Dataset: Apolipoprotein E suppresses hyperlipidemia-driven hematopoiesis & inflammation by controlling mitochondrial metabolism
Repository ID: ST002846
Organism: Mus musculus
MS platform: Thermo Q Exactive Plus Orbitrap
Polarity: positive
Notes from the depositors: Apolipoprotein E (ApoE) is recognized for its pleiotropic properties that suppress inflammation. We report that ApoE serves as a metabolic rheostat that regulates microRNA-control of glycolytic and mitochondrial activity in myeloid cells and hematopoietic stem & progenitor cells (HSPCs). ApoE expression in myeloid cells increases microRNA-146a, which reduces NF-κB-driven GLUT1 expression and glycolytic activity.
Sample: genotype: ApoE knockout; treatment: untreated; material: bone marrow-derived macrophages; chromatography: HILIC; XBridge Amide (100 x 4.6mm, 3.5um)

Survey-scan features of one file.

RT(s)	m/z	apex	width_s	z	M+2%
391	136.9400	5.7e5	27	-	-
391	175.0014	3.0e5	12	-	-
391	260.1854	1.7e5	20	-	-
391	148.9610	1.6e5	27	-	-
391	218.9430	1.5e5	22	-	-
391	159.0275	1.5e5	12	-	-
391	132.9871	1.3e5	32	-	-
391	790.4274	1.1e5	14	-	-
391	138.9381	1.0e5	24	-	-
391	278.9556	9.9e4	19	-	-
391	154.0200	8.0e4	7	-	-
393	206.0772	5.1e5	43	-	-
393	222.0047	4.5e5	36	-	-
393	183.0612	2.8e5	41	-	-
393	81.9877	2.5e5	39	-	-
393	199.0387	2.3e5	43	-	-
393	151.0711	2.1e5	14	-	-
393	237.9786	1.9e5	34	-	-
393	767.4437	1.7e5	14	-	-
393	177.0744	1.5e5	12	-	-
393	184.0452	1.1e5	27	-	-
393	114.0698	9.6e4	14	-	-
393	240.0652	9.0e4	27	-	-
393	762.3080	8.7e4	15	-	-
393	528.1797	7.8e4	14	-	-
394	140.0016	2.3e5	41	-	-
394	229.1043	1.3e5	22	-	-
394	224.0877	1.2e5	32	-	-
394	753.5916	8.5e4	17	-	-
396	137.0456	9.7e5	15	-	-
396	213.1957	2.2e5	10	-	-
396	150.1122	1.1e5	14	-	-
396	756.7262	9.9e4	15	-	-
398	770.4445	1.5e5	12	-	-
398	86.0711	8.6e4	12	-	-
398	115.0864	8.4e4	40	-	-
400	100.1119	2.5e5	10	-	-
400	115.0630	1.8e5	15	-	-
401	114.0618	1.2e5	12	-	-
401	200.1026	1.0e5	17	-	-
401	166.0543	7.6e4	17	-	-
401	208.0747	7.5e4	12	-	-
403	199.0009	8.0e5	39	-	-
403	200.0227	4.0e5	39	-	-
403	167.0482	1.9e5	44	-	-
403	245.0992	1.5e5	15	-	-
403	764.7689	8.6e4	10	-	-
403	129.1020	7.9e4	54	-	-
403	261.0733	7.3e4	7	-	-
403	272.1853	6.7e4	10	-	-
405	241.0492	5.8e5	41	-	-
405	131.1177	3.2e5	48	-	-
405	200.9964	3.1e5	39	-	-
405	438.2048	2.6e5	19	1	-
405	223.0580	9.9e4	39	-	-
405	116.1068	9.8e4	12	-	-
405	240.0274	9.2e4	29	-	-
405	377.1448	7.9e4	12	-	-
406	101.0708	4.3e5	48	-	-
406	225.0717	2.0e5	39	-	-
406	199.9988	1.7e5	41	-	-
406	172.0966	8.8e4	57	-	-
406	65.0192	8.7e4	29	-	-
406	100.0755	8.6e4	24	-	-
408	742.6217	9.1e4	16	-	-
408	122.0962	6.5e4	16	-	-
408	190.1435	5.7e4	12	-	-
408	279.0930	5.6e4	40	-	-
410	214.0878	3.3e5	14	-	-
410	194.1173	2.8e5	33	-	-
410	96.9217	2.5e5	46	-	-
410	80.9478	1.5e5	22	-	-
410	127.0725	1.4e5	9	-	-
410	170.1285	1.3e5	40	-	-
410	139.0500	1.2e5	15	-	-
410	224.1489	1.0e5	16	-	-
410	170.0883	9.8e4	14	-	-
410	98.9186	9.4e4	9	-	-
410	257.0991	9.0e4	8	-	-
410	252.1439	8.7e4	12	-	-
410	243.1335	8.0e4	12	-	-
410	207.1225	7.2e4	10	-	-
410	213.0915	7.1e4	10	-	-
410	180.1016	6.6e4	16	-	-
410	121.9743	6.6e4	21	-	-
410	69.0447	6.3e4	45	-	-
410	215.9830	6.0e4	14	-	-
410	114.0912	5.8e4	33	-	-
410	162.1123	5.2e4	12	-	-
411	196.0773	9.1e5	15	1	-
411	247.1662	6.1e5	28	1	-
411	302.1957	4.4e5	12	-	-
411	195.0810	2.3e5	14	-	-
411	134.0598	1.2e5	19	-	-
411	337.1419	9.8e4	38	-	-
411	84.0573	8.5e4	45	-	-
411	120.0555	7.9e4	52	-	-
411	199.1075	6.6e4	38	-	-
411	187.1261	5.9e4	42	-	-
413	152.0704	6.3e5	16	1	-
413	198.0103	2.8e5	33	-	-
413	124.0868	2.2e5	59	-	-
413	159.1126	2.0e5	74	-	-
413	113.1072	1.2e5	30	-	-
413	397.1260	1.0e5	31	-	-
413	211.9840	1.0e5	38	-	-
413	200.0074	9.9e4	19	-	-
413	177.1020	9.6e4	7	-	-
413	188.1279	9.6e4	22	-	-
413	160.0754	9.1e4	7	-	-
413	168.9605	5.4e4	37	-	-
415	209.9869	1.8e5	23	-	-
415	194.0094	1.4e5	38	-	-
415	176.1279	1.3e5	14	-	-
415	156.9838	1.1e5	19	-	-
415	196.0066	9.2e4	47	-	-
415	168.1228	5.1e4	31	-	-
417	112.0504	2.6e5	17	-	-
417	228.0976	2.5e5	16	-	-
417	752.1847	1.1e5	17	-	-
417	152.1068	6.9e4	7	-	-
417	170.0732	6.8e4	22	-	-
417	256.1752	5.4e4	23	-	-
417	239.1485	4.7e4	14	-	-
418	208.1621	4.5e4	17	-	-
420	199.1802	7.6e5	9	-	-
420	244.1541	1.0e5	14	-	-
420	146.1174	8.8e4	19	-	-
420	771.7683	6.2e4	16	-	-
420	83.0578	6.1e4	35	-	-
420	774.4788	4.7e4	14	-	-
420	106.0861	3.2e4	10	-	-
422	528.1794	1.4e5	10	-	-
422	545.2060	1.1e5	10	-	-
424	718.0197	1.3e5	57	-	-
424	300.2012	5.2e4	23	-	-
424	108.0807	4.8e4	9	-	-
425	223.1173	9.3e4	26	-	-
427	240.1438	5.3e5	24	1	-
429	711.0921	5.7e4	10	-	-
429	217.0969	3.9e4	9	-	-
431	118.1225	6.3e5	9	-	-
431	138.0912	1.1e5	9	-	-
431	747.4353	7.8e4	9	-	-
431	83.0623	5.4e4	18	-	-
434	763.2145	5.8e4	14	-	-
436	134.1174	8.5e5	9	-	-
436	454.1094	1.1e5	9	-	-
436	152.1068	1.0e5	16	-	-
436	763.3442	8.5e4	16	-	-
436	130.1589	4.9e4	30	-	-
438	731.9976	1.6e5	62	-	-
438	722.0140	7.7e4	38	-	-
438	712.9992	5.5e4	9	-	-
438	870.0745	4.4e4	12	-	-
439	130.0974	2.9e5	7	-	-
439	609.0562	1.4e5	38	-	-
439	720.0169	8.6e4	57	-	-
439	130.1086	8.6e4	7	-	-
439	417.5546	6.1e4	14	-	-
441	74.0712	3.1e5	7	-	-
441	737.9893	1.5e5	33	-	-
441	716.0228	1.0e5	55	-	-
443	166.0783	2.9e5	9	-	-
443	718.0562	2.9e5	38	-	-
443	166.0942	2.6e5	15	-	-
443	733.9942	2.0e5	65	-	-
443	116.1069	2.0e5	12	-	-
443	118.0650	1.9e5	14	-	-
443	389.0559	1.1e5	38	-	-
443	205.0930	1.1e5	9	-	-
443	166.0966	1.1e5	14	-	-
443	276.1803	8.4e4	10	-	-
443	132.0806	8.2e4	12	-	-
443	179.0912	8.2e4	16	-	-
443	131.0814	7.3e4	45	-	-
443	79.8943	5.6e4	17	-	-
443	83.0628	5.6e4	25	-	-
443	251.1850	4.0e4	21	-	-
445	207.1125	8.6e5	16	1	-
445	166.0792	4.0e5	14	-	-
445	658.0647	1.9e5	38	-	-
445	144.0806	1.9e5	14	-	-
445	148.0966	1.7e5	19	-	-
445	190.0860	1.6e5	14	-	-
445	735.9913	1.5e5	60	-	-
445	196.1177	1.5e5	17	-	-
445	556.0529	1.4e5	33	1	-
445	603.0647	1.3e5	36	-	-
445	131.0490	1.3e5	15	-	-
445	103.0541	1.2e5	12	-	-
445	149.0596	1.1e5	15	-	-
445	146.0598	1.0e5	12	-	-
445	159.0915	1.0e5	12	-	-
445	130.0650	9.5e4	17	-	-
445	181.0372	8.7e4	40	-	-
445	473.5531	5.7e4	16	-	-
446	554.0559	3.8e5	40	-	-
446	342.0436	2.4e5	43	-	-
446	167.0833	2.0e5	12	-	-
446	418.5528	8.6e4	19	-	-
446	60.0639	7.5e4	17	-	-
446	125.0708	7.4e4	19	-	-
446	210.0792	7.3e4	17	-	-
446	611.0517	5.9e4	29	-	-
448	104.1125	6.5e5	8	-	-
448	104.0942	4.6e5	7	-	-
448	104.1182	3.8e5	8	-	-
448	104.1167	3.4e5	7	-	-
448	132.0954	3.1e5	14	-	-
448	104.0989	2.2e5	10	-	-
448	192.1205	2.0e5	8	-	-
448	660.0621	1.9e5	38	-	-
448	104.0838	1.6e5	7	-	-
448	209.0918	8.6e4	14	-	-
450	104.1115	9.7e5	8	-	-
450	226.0908	8.6e5	10	-	-
450	106.1110	8.0e5	8	-	-
450	104.1453	5.2e5	9	-	-
450	60.0810	4.3e5	10	-	-
450	225.0945	2.4e5	8	-	-
450	250.1273	1.6e5	10	-	-
450	268.1381	1.2e5	7	-	-
451	104.1017	7.4e5	7	-	-
451	104.0680	5.1e5	7	-	-
451	88.0756	4.8e5	12	-	-
451	103.6133	2.6e5	7	-	-
451	723.0500	1.8e5	38	-	-
451	86.0599	1.4e5	12	-	-
451	447.0510	1.1e5	36	-	-
451	604.0635	1.1e5	38	-	-
451	505.0472	8.5e4	38	-	-
451	182.0842	7.8e4	7	-	-
451	344.0406	6.9e4	31	-	-
451	337.0508	6.1e4	27	-	-
453	132.1059	4.6e5	12	-	-
453	336.0526	3.7e5	43	-	-
453	285.0466	2.3e5	41	-	-
453	662.0587	1.8e5	33	-	-
453	395.0468	1.4e5	40	-	-
453	76.0756	1.3e5	8	-	-
453	708.0712	8.5e4	38	-	-
455	132.0965	5.6e5	12	-	-
455	444.0560	5.3e5	41	-	-
455	503.0504	2.3e5	38	-	-
455	120.1018	1.7e5	20	-	-
455	180.1016	1.6e5	29	-	-
455	174.1123	1.5e5	12	-	-
455	720.0531	1.3e5	36	-	-
455	411.1212	1.0e5	7	-	-
455	419.5511	9.1e4	34	-	-
455	157.0970	8.5e4	5	-	-
455	79.8937	5.4e4	10	-	-
457	606.0610	1.7e5	40	-	-
457	875.0683	1.2e5	40	-	-
457	156.1018	7.9e4	10	-	-
457	777.9049	7.8e4	14	-	-
458	60.0558	4.8e5	7	-	-
458	134.1174	1.6e5	7	-	-
458	418.5530	8.5e4	12	-	-
458	664.0560	7.7e4	36	-	-
458	289.0407	5.5e4	10	-	-
458	471.5561	5.5e4	9	-	-
458	711.0028	4.8e4	7	-	-
458	870.0752	4.5e4	9	-	-
460	338.0496	8.2e5	40	-	-
460	340.0466	6.6e5	41	-	-
460	551.0612	2.9e5	19	-	-
460	177.0432	2.7e5	40	-	-
460	391.0529	2.6e5	41	-	-
460	495.0621	1.7e5	36	-	-
460	450.0471	1.6e5	36	-	-
460	192.1017	9.3e4	24	-	-
460	871.0738	9.2e4	34	-	-
460	472.5545	8.3e4	12	-	-
460	189.0868	7.7e4	17	-	-
460	366.5480	5.3e4	7	-	-
460	155.0813	3.8e4	7	-	-
462	446.0531	6.7e5	40	-	-
462	721.0530	6.4e5	40	-	-
462	499.0563	6.0e5	40	-	-
462	552.0600	4.6e5	40	-	-
462	79.2286	4.3e5	40	-	-
462	497.0592	4.3e5	41	-	-
462	501.0533	4.3e5	40	-	-
462	553.0584	4.1e5	34	-	-
462	448.0501	3.9e5	40	-	-
462	79.0067	3.6e5	19	-	-
462	79.4505	3.3e5	19	-	-
462	607.0591	2.9e5	38	1	-
462	179.0403	2.7e5	40	-	-
462	393.0498	2.7e5	36	-	-
462	605.0619	2.6e5	40	-	-
462	79.2273	2.4e5	19	-	-
462	550.0629	2.1e5	34	-	-
462	79.0054	2.0e5	19	-	-
462	555.0544	2.0e5	19	-	-
462	442.0590	1.9e5	40	-	-
462	79.4492	1.9e5	17	-	-
462	79.6724	1.8e5	38	-	-
462	78.7848	1.7e5	17	-	-
462	874.0707	1.6e5	36	-	-
462	283.0495	1.5e5	41	-	-
462	873.0721	1.4e5	36	-	-
462	872.0729	1.4e5	36	-	-
462	173.0919	1.3e5	19	-	-
462	876.0677	1.2e5	33	-	-
462	79.6710	1.0e5	38	-	-
462	78.7835	9.2e4	38	-	-
462	314.1804	9.1e4	10	-	-
462	339.0477	8.7e4	38	-	-
462	365.5497	7.0e4	9	-	-
462	417.5543	6.4e4	12	-	-
462	246.1698	6.3e4	14	-	-
462	79.8943	5.8e4	7	-	-
462	739.9847	5.1e4	9	-	-
463	302.1957	3.3e5	22	1	-
463	287.0436	1.6e5	41	-	-
463	445.0542	1.4e5	36	-	-
463	656.0681	1.0e5	38	-	-
463	364.5513	5.4e4	10	-	-
465	171.0762	2.4e5	17	-	-
465	516.1789	8.0e4	7	-	-
467	148.0602	8.4e5	17	1	-
467	158.0810	3.2e5	19	-	-
467	174.0759	1.3e5	15	-	-
467	76.0392	1.2e5	34	-	-
467	268.1037	8.0e4	59	-	-
467	216.1229	6.9e4	10	-	-
467	213.1231	5.4e4	12	-	-
468	147.0761	7.3e5	22	-	-
468	128.0705	6.1e5	39	-	-
468	253.1278	4.5e5	7	-	-
468	136.0615	4.4e5	44	-	-
468	217.0816	4.3e5	7	-	-
468	189.0575	3.6e5	7	-	-
468	144.0654	3.1e5	25	-	-
468	132.0862	3.0e5	10	-	-
468	424.1530	2.3e5	8	-	-
468	175.0534	1.6e5	5	-	-
468	112.0505	1.6e5	12	-	-
468	120.0655	1.5e5	46	-	-
468	159.0914	1.5e5	17	-	-
468	232.1540	1.4e5	8	-	-
468	272.1853	1.3e5	35	-	-
468	188.0917	1.2e5	17	-	-
468	226.0819	1.2e5	7	-	-
468	187.0963	9.3e4	8	-	-
468	146.0270	9.2e4	17	-	-
468	197.0918	8.5e4	15	-	-
468	176.0915	8.3e4	27	-	-
468	137.0457	7.7e4	22	-	-
470	202.1071	8.2e5	8	-	-
470	160.0966	7.0e5	15	-	-
470	130.0862	5.9e5	32	-	-
470	244.0925	4.9e5	8	-	-
470	190.1071	4.3e5	18	-	-
470	184.0964	3.9e5	8	-	-
470	315.1116	3.7e5	7	-	-
470	172.0965	3.5e5	22	-	-
470	290.1958	3.5e5	7	-	-
470	152.0703	3.4e5	32	-	-
470	275.1096	3.3e5	7	-	-
470	210.0789	3.2e5	7	-	-
470	142.0858	2.6e5	12	-	-
470	243.1335	2.4e5	18	-	-
470	292.1749	2.3e5	8	-	-
470	69.0699	2.3e5	12	-	-
470	232.1176	2.1e5	8	-	-
470	129.0658	2.0e5	44	-	-
470	148.0964	2.0e5	13	-	-
470	151.0963	1.7e5	59	-	-
470	348.2012	1.6e5	8	-	-
470	195.1223	1.6e5	64	-	-
470	204.0864	1.6e5	10	-	-
470	196.0966	1.5e5	8	-	-
470	199.1074	1.4e5	42	-	-
470	226.1071	1.4e5	7	-	-
470	155.0699	1.4e5	17	-	-
470	200.0913	1.3e5	20	-	-
470	228.1956	1.2e5	20	-	-
470	114.0913	1.2e5	64	-	-
470	276.1802	1.2e5	10	-	-
470	299.0892	1.1e5	15	-	-
470	241.1179	1.0e5	15	-	-
470	82.0650	9.4e4	8	-	-
470	578.4399	9.4e4	8	-	-
470	244.1904	8.8e4	25	-	-
470	170.1174	8.2e4	25	-	-
470	114.0549	8.1e4	25	-	-
470	141.0657	8.0e4	49	-	-
470	172.1328	7.3e4	12	-	-
470	156.9586	7.2e4	32	-	-
470	84.0443	7.1e4	84	-	-
470	124.0391	6.8e4	24	-	-
470	127.0865	6.6e4	24	-	-
470	153.0656	6.1e4	15	-	-
470	185.0919	5.5e4	18	-	-
472	132.1084	8.4e5	12	-	-
472	318.1347	7.2e5	7	-	-
